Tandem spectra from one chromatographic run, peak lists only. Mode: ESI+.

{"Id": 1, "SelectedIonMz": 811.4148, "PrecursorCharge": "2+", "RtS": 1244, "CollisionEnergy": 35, "peakList": [[1358.6233, 2], [1223.4526, 4], [1222.5780, 10], [1221.5450, 7], [1166.5090, 6], [1165.4792, 20], [1164.4911, 17], [1067.4683, 3], [1066.4723, 7], [1065.5176, 9], [995.4896, 3], [994.4356, 3], [802.5344, 3], [801.7722, 5], [793.9587, 7], [793.2333, 7], [788.9732, 8], [788.2036, 27], [780.4892, 2], [737.9242, 3], [736.9790, 100], [736.3431, 59], [728.3554, 4], [727.6371, 4], [723.5286, 5], [722.6876, 18], [681.0164, 17], [680.1198, 71], [666.4459, 11], [665.7551, 9], [626.2128, 2], [555.2518, 2], [538.2596, 2], [456.1954, 3], [439.2504, 2], [308.1992, 3]]}

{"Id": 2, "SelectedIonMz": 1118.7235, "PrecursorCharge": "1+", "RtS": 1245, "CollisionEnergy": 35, "peakList": [[1039.1827, 31], [1009.4635, 100], [995.5415, 36], [987.4673, 32], [935.7404, 24], [907.1838, 26], [893.8005, 38], [794.4629, 33], [667.5165, 27]]}

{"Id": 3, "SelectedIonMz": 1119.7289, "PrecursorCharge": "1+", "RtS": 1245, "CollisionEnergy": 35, "peakList": [[1087.7500, 100], [1080.7109, 34], [1075.3082, 41], [1057.3223, 18], [895.4418, 13], [810.5116, 6], [806.4788, 8], [723.4318, 66], [680.2174, 37]]}

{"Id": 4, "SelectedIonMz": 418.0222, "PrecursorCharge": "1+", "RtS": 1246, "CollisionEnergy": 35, "peakList": [[342.9558, 1], [339.0643, 100], [288.9159, 12], [210.0434, 1]]}

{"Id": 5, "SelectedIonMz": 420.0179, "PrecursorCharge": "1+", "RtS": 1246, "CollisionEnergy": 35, "peakList": [[344.9894, 2], [341.0627, 100], [340.2807, 22], [339.0024, 100], [291.0059, 26], [289.9262, 2], [288.9724, 2], [212.1901, 1], [210.0365, 2]]}

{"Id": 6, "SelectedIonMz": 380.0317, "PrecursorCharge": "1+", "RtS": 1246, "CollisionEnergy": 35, "peakList": [[311.9522, 100]]}

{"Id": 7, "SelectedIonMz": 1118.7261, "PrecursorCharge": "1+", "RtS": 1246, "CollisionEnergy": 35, "peakList": [[1086.3782, 9], [1022.9041, 78], [1006.3992, 36], [971.7109, 42], [894.2710, 100], [827.4402, 46], [759.4385, 77], [710.1547, 87]]}

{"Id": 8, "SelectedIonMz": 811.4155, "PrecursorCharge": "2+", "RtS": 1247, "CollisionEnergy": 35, "peakList": [[1223.5466, 2], [1222.5950, 7], [1221.5721, 5], [1166.5507, 5], [1165.5742, 17], [1164.4908, 11], [1067.5853, 2], [1066.5280, 7], [1065.4263, 5], [995.4335, 3], [994.4476, 3], [801.7901, 4], [794.4017, 2], [793.6993, 9], [792.7238, 2], [789.6711, 2], [788.9287, 7], [788.2350, 14], [780.4414, 2], [737.4949, 31], [736.7323, 100], [728.6384, 3], [727.8498, 6], [723.0149, 11], [722.4030, 3], [681.4298, 4], [680.5749, 35], [679.9747, 23], [666.9824, 4], [666.1309, 10], [626.3672, 1], [555.4108, 1], [456.1185, 2], [439.1872, 2], [407.1624, 1], [308.2486, 2]]}

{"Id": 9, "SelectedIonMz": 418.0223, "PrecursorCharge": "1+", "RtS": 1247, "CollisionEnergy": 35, "peakList": [[342.9275, 1], [339.0472, 100], [288.9195, 13], [210.0635, 1]]}

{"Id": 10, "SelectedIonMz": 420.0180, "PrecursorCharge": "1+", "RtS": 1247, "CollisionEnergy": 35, "peakList": [[344.9155, 2], [341.0649, 100], [340.1754, 23], [339.0362, 89], [291.0565, 23], [290.1150, 3], [288.9077, 1], [212.0761, 1], [210.0605, 2]]}

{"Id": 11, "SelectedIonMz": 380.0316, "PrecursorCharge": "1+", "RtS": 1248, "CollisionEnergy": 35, "peakList": [[311.9825, 100]]}

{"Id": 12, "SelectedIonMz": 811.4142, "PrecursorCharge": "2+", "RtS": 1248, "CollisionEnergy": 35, "peakList": [[1223.5708, 2], [1222.5784, 11], [1221.5166, 5], [1166.5063, 5], [1165.5590, 17], [1164.5162, 10], [1137.7515, 1], [1067.3815, 2], [1066.4814, 5], [1065.3639, 4], [996.6419, 2], [995.3491, 4], [994.3984, 3], [801.9163, 3], [794.0709, 8], [793.2084, 8], [788.9833, 6], [788.2083, 18], [737.4793, 29], [736.7153, 100], [728.7761, 2], [728.0512, 6], [723.1132, 10], [722.2965, 4], [714.7735, 1], [680.3427, 74], [671.5877, 2], [667.0186, 4], [666.2191, 9], [611.4359, 1], [610.3538, 1], [538.3134, 1], [456.1682, 3], [439.1564, 2], [421.1269, 1], [308.1611, 3]]}

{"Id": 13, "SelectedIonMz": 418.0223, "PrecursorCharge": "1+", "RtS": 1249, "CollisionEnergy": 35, "peakList": [[342.9468, 1], [339.0425, 100], [289.0134, 12], [210.0773, 1]]}

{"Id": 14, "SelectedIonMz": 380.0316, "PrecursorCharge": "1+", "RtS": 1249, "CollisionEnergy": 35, "peakList": [[311.8911, 100]]}

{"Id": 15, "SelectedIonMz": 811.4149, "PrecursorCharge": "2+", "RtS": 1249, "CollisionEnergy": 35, "peakList": [[1359.8361, 2], [1223.8091, 2], [1222.6138, 6], [1221.6062, 4], [1182.5604, 1], [1166.6182, 6], [1165.5293, 18], [1164.4708, 10], [1067.5049, 1], [1066.5232, 7], [1065.6230, 6], [1037.6962, 1], [995.4787, 5], [994.4690, 3], [801.8981, 5], [794.0526, 6], [793.2669, 8], [788.6042, 20], [787.8038, 2], [737.8738, 6], [737.0176, 100], [736.3240, 29], [727.9526, 7], [723.5375, 5], [722.7721, 15], [680.9722, 16], [680.1783, 54], [672.0966, 2], [666.9344, 5], [666.1951, 10], [657.1406, 2], [626.9612, 1], [555.2225, 1], [538.3262, 1], [456.2340, 2], [308.1524, 3]]}

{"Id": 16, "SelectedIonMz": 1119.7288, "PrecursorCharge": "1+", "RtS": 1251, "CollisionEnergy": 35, "peakList": [[1101.2654, 100], [962.9796, 48], [922.7129, 28], [907.9252, 20], [895.6378, 53], [893.1261, 34], [852.1620, 77], [802.2090, 51], [763.4440, 35], [665.7900, 64], [590.0856, 13]]}

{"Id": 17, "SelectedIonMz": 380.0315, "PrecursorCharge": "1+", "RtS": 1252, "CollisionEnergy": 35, "peakList": [[311.9287, 100]]}

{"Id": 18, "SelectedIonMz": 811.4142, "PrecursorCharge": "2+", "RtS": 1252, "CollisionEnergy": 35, "peakList": [[1359.7457, 1], [1223.6497, 2], [1222.5654, 5], [1221.6095, 4], [1166.6877, 3], [1165.5713, 19], [1164.5397, 11], [1066.4847, 5], [1065.4799, 4], [995.4060, 4], [994.3923, 2], [801.7735, 4], [794.1297, 5], [793.3267, 7], [789.0686, 8], [788.3947, 12], [787.7548, 5], [779.2631, 1], [737.5391, 21], [736.7375, 100], [728.1562, 6], [723.0732, 13], [722.3339, 4], [681.5034, 3], [680.5201, 47], [679.8127, 20], [671.4644, 1], [667.0243, 4], [666.1747, 15], [657.3928, 2], [555.3419, 1], [538.3651, 2], [456.1533, 2], [439.2850, 2], [421.2988, 1], [308.3164, 2]]}

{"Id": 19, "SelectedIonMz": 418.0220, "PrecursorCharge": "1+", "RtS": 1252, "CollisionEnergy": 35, "peakList": [[339.1420, 100], [289.0240, 12]]}

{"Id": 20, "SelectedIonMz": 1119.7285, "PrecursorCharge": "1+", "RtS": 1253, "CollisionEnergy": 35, "peakList": [[1092.0361, 15], [1086.0502, 24], [1068.9442, 29], [1034.1797, 100], [1020.9404, 51], [965.7356, 11], [925.4301, 42], [695.2816, 23], [507.4975, 24]]}

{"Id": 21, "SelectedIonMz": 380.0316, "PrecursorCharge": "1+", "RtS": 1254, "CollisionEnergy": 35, "peakList": [[311.9503, 100]]}

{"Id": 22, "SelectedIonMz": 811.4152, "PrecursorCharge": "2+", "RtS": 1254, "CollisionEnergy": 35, "peakList": [[1223.7072, 2], [1222.5714, 7], [1221.5276, 6], [1166.5637, 6], [1165.5208, 20], [1164.5386, 17], [1067.4868, 2], [1066.4534, 7], [1065.4781, 8], [995.4168, 3], [994.3985, 4], [802.4912, 2], [801.7584, 8], [794.9368, 2], [793.9522, 7], [793.2579, 8], [792.4567, 2], [788.9698, 7], [788.2238, 20], [780.3497, 3], [737.9037, 5], [736.9940, 100], [736.2573, 48], [728.5678, 2], [727.8793, 6], [722.6906, 16], [681.6747, 2], [680.9294, 12], [680.1358, 60], [666.4857, 10], [665.7841, 8], [555.3036, 2], [538.2272, 3], [456.1894, 2], [439.2266, 2], [308.2329, 3]]}

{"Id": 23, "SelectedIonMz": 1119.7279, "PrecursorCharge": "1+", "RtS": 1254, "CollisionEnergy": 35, "peakList": [[1045.5715, 100], [1043.2708, 34], [900.2549, 26], [820.5631, 13], [386.0199, 7]]}

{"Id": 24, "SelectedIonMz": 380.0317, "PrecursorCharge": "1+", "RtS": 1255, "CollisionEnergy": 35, "peakList": [[311.9113, 100]]}

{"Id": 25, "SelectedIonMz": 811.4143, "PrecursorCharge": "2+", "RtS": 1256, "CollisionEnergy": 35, "peakList": [[1223.5624, 2], [1222.6240, 6], [1221.5222, 5], [1166.5542, 4], [1165.5116, 11], [1164.5079, 14], [1067.5212, 1], [1066.4468, 4], [1065.5118, 7], [995.1458, 2], [994.2431, 3], [801.6997, 5], [794.4513, 3], [793.5961, 9], [792.7922, 2], [789.0265, 7], [788.0815, 19], [752.9971, 1], [737.4689, 20], [736.6288, 100], [728.5189, 3], [727.7969, 5], [723.0701, 9], [722.3793, 7], [680.5141, 33], [679.7952, 27], [671.6683, 2], [666.9771, 4], [666.0753, 12], [627.2244, 1], [555.3502, 2], [538.2463, 2], [456.1184, 2], [439.1946, 2], [421.3290, 1], [308.1594, 2]]}

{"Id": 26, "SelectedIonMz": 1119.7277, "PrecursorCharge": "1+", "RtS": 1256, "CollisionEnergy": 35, "peakList": [[1092.8130, 9], [1075.8033, 100], [1008.3806, 36], [988.4913, 51], [957.4824, 38], [937.7642, 32], [909.3972, 27], [868.4277, 25], [837.1692, 24], [810.6912, 53]]}

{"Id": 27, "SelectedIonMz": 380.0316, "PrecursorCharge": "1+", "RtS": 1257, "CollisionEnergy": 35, "peakList": [[311.9118, 100]]}

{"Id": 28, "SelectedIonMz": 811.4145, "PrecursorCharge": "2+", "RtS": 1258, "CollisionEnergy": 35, "peakList": [[1223.6304, 3], [1222.4897, 4], [1221.5125, 6], [1166.5657, 3], [1165.6096, 12], [1164.5471, 14], [1067.5806, 2], [1066.4465, 5], [1065.4666, 7], [995.4533, 3], [994.4189, 4], [802.5197, 2], [801.7407, 4], [793.9956, 5], [793.0436, 6], [789.0712, 4], [788.0919, 19], [738.1068, 2], [737.4136, 16], [736.6068, 100], [727.9417, 4], [723.5785, 3], [722.6628, 14], [682.1127, 1], [681.0035, 9], [680.0939, 49], [672.0181, 1], [671.0794, 1], [666.1830, 14], [555.2939, 1], [538.2014, 2], [456.1456, 2], [439.2261, 2], [421.2098, 1], [308.2432, 2]]}

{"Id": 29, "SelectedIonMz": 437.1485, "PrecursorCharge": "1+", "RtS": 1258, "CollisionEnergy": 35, "peakList": [[308.0607, 100], [179.0760, 2], [130.1801, 1]]}

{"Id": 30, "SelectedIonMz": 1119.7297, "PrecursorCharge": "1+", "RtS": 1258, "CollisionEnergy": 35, "peakList": [[973.6445, 30], [958.6067, 100], [948.4606, 28], [945.6963, 79], [830.5885, 65], [700.2812, 80], [598.5400, 79], [573.1265, 10]]}

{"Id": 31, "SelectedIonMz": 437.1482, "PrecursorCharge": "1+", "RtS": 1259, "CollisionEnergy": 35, "peakList": [[308.0788, 100], [179.1334, 2]]}

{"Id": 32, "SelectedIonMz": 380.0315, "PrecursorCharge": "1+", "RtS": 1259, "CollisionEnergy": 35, "peakList": [[311.8997, 100]]}

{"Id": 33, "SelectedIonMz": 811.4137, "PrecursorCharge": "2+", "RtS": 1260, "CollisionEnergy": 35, "peakList": [[1359.5199, 2], [1223.5918, 2], [1222.6278, 4], [1221.6726, 7], [1166.4187, 4], [1165.5446, 12], [1164.4968, 13], [1067.5259, 2], [1066.5146, 4], [1065.4780, 8], [995.3262, 2], [994.3950, 3], [801.7905, 5], [794.0134, 9], [793.1074, 8], [789.1386, 6], [788.2717, 18], [780.5114, 1], [737.4758, 21], [736.6371, 100], [728.0951, 6], [723.0668, 13], [722.3661, 6], [681.4714, 2], [680.4734, 41], [679.7537, 17], [667.5475, 1], [666.8681, 2], [666.1911, 12], [657.5477, 1], [611.4700, 1], [555.3677, 1], [538.0312, 2], [456.3212, 2], [421.3347, 2], [308.2290, 2]]}

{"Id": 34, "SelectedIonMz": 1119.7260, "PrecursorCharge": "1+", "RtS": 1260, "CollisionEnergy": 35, "peakList": [[1092.8722, 16], [1088.0363, 100], [962.8657, 9], [909.0781, 18], [897.5118, 66], [794.9728, 52], [683.5039, 12]]}

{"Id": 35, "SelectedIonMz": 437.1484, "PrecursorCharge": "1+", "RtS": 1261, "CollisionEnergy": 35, "peakList": [[308.1011, 100], [179.1630, 2], [130.1169, 1]]}

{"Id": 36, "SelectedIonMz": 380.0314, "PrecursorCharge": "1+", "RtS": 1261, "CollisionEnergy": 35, "peakList": [[311.9542, 100]]}

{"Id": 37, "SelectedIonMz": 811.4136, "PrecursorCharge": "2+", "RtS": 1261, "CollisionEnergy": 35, "peakList": [[1359.6476, 1], [1223.5393, 4], [1222.4973, 7], [1221.4775, 5], [1166.6012, 4], [1165.5762, 16], [1164.5334, 11], [1112.0203, 1], [1067.5015, 1], [1066.5029, 7], [1065.4390, 6], [996.4760, 1], [995.4399, 3], [994.3714, 2], [802.5791, 1], [801.8588, 4], [794.4258, 3], [793.5856, 10], [788.9008, 9], [788.2116, 14], [737.4549, 30], [736.7375, 100], [727.9770, 6], [723.6291, 4], [722.8159, 12], [691.0134, 1], [680.9662, 11], [680.1487, 45], [671.0922, 1], [666.9232, 5], [666.1367, 13], [555.3510, 2], [456.1254, 2], [439.1956, 2], [421.2378, 1], [308.1835, 2]]}

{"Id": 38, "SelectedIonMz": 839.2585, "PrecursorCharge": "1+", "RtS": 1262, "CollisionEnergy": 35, "peakList": [[820.4124, 1], [772.1081, 1], [709.6810, 2], [708.2052, 2], [677.0895, 3], [658.9949, 1], [641.2335, 1], [514.9069, 3], [471.1154, 75], [369.0662, 100], [351.0331, 10], [311.2697, 1], [309.1489, 18], [291.1391, 9]]}

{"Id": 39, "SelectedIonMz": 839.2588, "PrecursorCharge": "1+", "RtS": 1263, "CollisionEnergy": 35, "peakList": [[820.9167, 1], [820.1414, 1], [756.4479, 1], [707.8916, 4], [676.7879, 4], [471.2058, 76], [453.1057, 2], [369.0669, 100], [351.0579, 6], [333.2885, 1], [309.0457, 19], [291.1580, 8], [263.3065, 1]]}

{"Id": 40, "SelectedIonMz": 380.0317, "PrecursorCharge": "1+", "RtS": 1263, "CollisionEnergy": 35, "peakList": [[311.9336, 100]]}

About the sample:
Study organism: Brassica oleracea var. capitata
Acquired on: LTQ-FT (Thermo Fisher Scientific)
Run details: cultivar: K7-705; organism: Brassica oleracea var. capitata; tissue: leaf
Title: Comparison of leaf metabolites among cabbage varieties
